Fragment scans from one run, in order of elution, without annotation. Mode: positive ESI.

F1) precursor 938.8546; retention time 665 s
 ProductMz        int
---------------------
  369.3521        100
  938.8489         86
  593.5882         27
  656.6345         21
  637.5583          5
  921.8323          4
  653.5493          4
  665.5823          2

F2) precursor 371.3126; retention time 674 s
 ProductMz        int
---------------------
  371.3129        100
  147.0654         45
   59.0623         43
  259.1912         41
  129.0541         39
  268.9780         34
  355.2184         26
  241.1802         20
  355.0702         18
  285.0091         18
  268.2651         16
  354.3635         14
   88.1131         13
  184.9617         12
  202.9457         11
  284.1968         11
  161.1297         10
  162.1347         10
  147.1178          9
  163.1400          9
  148.1209          8
  311.1820          8
  135.1154          8
  176.1513          8
  303.0208          7
  284.9493          6
   57.0735          6
  149.1355          6

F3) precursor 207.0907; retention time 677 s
 ProductMz        int
---------------------
  183.9730        100
  165.9626         49
  121.9740         49
  160.9604         47
  151.0275         37
  150.0264         35
  142.9508         26
  122.0944         19
   80.9471         19
  165.0699         16
   62.9827         13
   65.9284         12
  124.9386         12
  123.0930          9
  165.9817          8
  140.9560          7
  149.0154          7
  165.0985          6
  121.0292          5
  119.0298          5
   57.9009          4
  124.0878          3
  148.1149          3

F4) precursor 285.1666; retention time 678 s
 ProductMz        int
---------------------
  285.1693        100
  226.9960         42
  183.9765         34
  173.0409         26
  199.0244         22
  207.1530         14
  160.9605         13
  207.0176          8
  151.0260          8
  201.9641          7
  201.1229          6
  268.1360          6
  165.0996          6
   62.9858          6
  199.0008          6
  215.0927          6
  156.9787          6
  243.1406          6
   88.1142          5
  229.1053          5
  225.0459          5
  267.1541          5
  156.1020          4
  207.1117          4
  155.0300          4
  207.0965          4
  207.1320          4
  199.9691          4

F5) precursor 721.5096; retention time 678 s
 ProductMz        int
---------------------
  301.1409        100
  579.2934         16
  579.5345         14

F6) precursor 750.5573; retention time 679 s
 ProductMz        int
---------------------
  721.4837        100
  750.5583         67
  301.1400         34
  579.5321         11
  579.2908         10
   88.1129          6
  451.2211          6
  580.5391          3

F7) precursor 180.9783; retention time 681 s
 ProductMz        int
---------------------
  140.9899        100
   98.9754         29
  139.9735         27
  158.0108         27
  140.0018         19
  117.0552         12
  121.0307         11
  139.0887         10
   64.9289         10
  116.9836          9
  134.9960          8
  157.9797          8
  163.1196          7
  122.9831          7
  180.9753          7
  139.9249          7
  123.9636          6
  157.9339          6
  123.0797          6
  152.0642          6
  164.1026          4
   62.9317          4
  139.0455          4
   71.9560          4
  121.9668          4
  158.9701          4
  139.0212          4
  139.1058          4

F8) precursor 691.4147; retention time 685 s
 ProductMz        int
---------------------
  413.2668        100
  301.1413         42
  691.4221         24
  492.4068         17
  383.3320          4

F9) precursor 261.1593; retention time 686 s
 ProductMz        int
---------------------
  242.9698        100
  178.0489         72
  177.0081         64
  201.0658         51
  158.0104         50
  219.0705         44
  220.1027         41
  160.0441         40
  195.0197         36
  141.0032         33
   98.9729         33
  176.0256         32
  197.0025         29
  196.0566         29
  218.9373         28
  177.0425         27
  244.2025         24
  134.9993         23
  220.0427         22
  140.0034         22
  196.0285         22
  159.0124         20
  200.9255         20
  219.0206         20
  200.9780         18
  220.0637         18
  174.9783         18
  173.0897         18

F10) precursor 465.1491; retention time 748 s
 ProductMz        int
---------------------
  301.1404        100
  186.9941         20
  465.1473         14
   74.0974          8
  342.9308          5
  379.1423          3
  448.1251          2
  404.9432          2
  430.2470          2

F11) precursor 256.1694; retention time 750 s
 ProductMz        int
---------------------
  163.0742        100
  239.1393         95
  256.1705         89
  127.0866         40
  214.1541         30
  172.9875         19
  149.9704          8
  155.0820          8
  197.1291          7
  213.9620          7
  173.1269          6
  131.9593          6
  105.0328          5
  133.0845          5
  154.9766          5
  199.9661          5
  197.0924          5
  173.0922          5
   59.0495          5
  239.0483          4
  214.1137          4
   84.0830          4
  195.9531          4
  221.1549          4
  196.0045          3
  215.0393          3
  154.0880          3
  127.0499          3

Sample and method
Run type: pooled QC
Study: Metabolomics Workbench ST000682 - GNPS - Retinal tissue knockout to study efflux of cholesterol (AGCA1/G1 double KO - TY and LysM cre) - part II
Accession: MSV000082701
